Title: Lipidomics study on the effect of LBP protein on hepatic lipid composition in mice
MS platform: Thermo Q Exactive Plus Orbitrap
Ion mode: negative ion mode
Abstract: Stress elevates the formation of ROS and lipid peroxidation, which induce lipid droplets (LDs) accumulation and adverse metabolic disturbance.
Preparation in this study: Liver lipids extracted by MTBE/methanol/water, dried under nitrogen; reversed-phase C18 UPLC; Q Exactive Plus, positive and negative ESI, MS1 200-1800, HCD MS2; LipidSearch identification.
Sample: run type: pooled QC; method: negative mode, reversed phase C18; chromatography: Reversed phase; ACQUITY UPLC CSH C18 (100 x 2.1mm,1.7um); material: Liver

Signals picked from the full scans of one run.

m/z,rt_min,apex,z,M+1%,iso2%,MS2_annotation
1447.9640,15.08,4.9e7,1,90,43,
723.9809,15.08,1.4e6,-,-,-,
1469.9461,15.11,2.2e6,1,85,-,
723.4792,15.15,1.8e6,-,-,-,
722.6673,15.15,1.5e6,1,50,15,C45H88NO5-
1473.9792,15.20,5.3e6,1,91,-,
1423.9647,15.41,4.2e6,1,84,38,
1449.9787,15.48,2.6e7,1,85,40,
724.4867,15.48,3.0e6,2,85,-,
1475.9946,15.53,4.3e6,1,85,40,
1452.9984,15.79,6.1e6,1,46,15,
1425.9801,15.79,1.9e6,1,89,39,
725.4941,15.81,2.9e6,2,75,-,
231.9313,15.92,5.7e6,-,-,-,
930.8509,16.77,2.0e6,1,67,20,
956.8663,16.77,1.4e6,1,63,25,
932.8665,17.08,1.6e6,1,68,23,
802.5611,17.81,1.5e6,1,47,-,
248.9730,18.07,2.3e6,-,-,-,
802.5612,18.39,3.3e6,1,50,-,
804.5753,18.39,1.9e6,1,42,14,
766.5398,18.39,1.7e6,1,46,13,
830.5921,18.39,1.6e6,1,50,19,PC 36:2; C44H84NO8P [M+HCOO]-
826.5612,18.39,1.5e6,1,50,-,
854.5922,18.39,1.4e6,1,53,17,PC 38:4; C46H84NO8P [M+HCOO]-
802.5612,20.97,1.5e6,1,50,-,
249.9779,21.04,8.5e6,1,7,-,
235.9258,21.04,5.1e6,1,4,-,
352.8535,21.04,2.8e6,-,-,-,
239.9491,21.04,2.6e6,-,-,-,
225.8970,21.04,2.0e6,-,-,-,
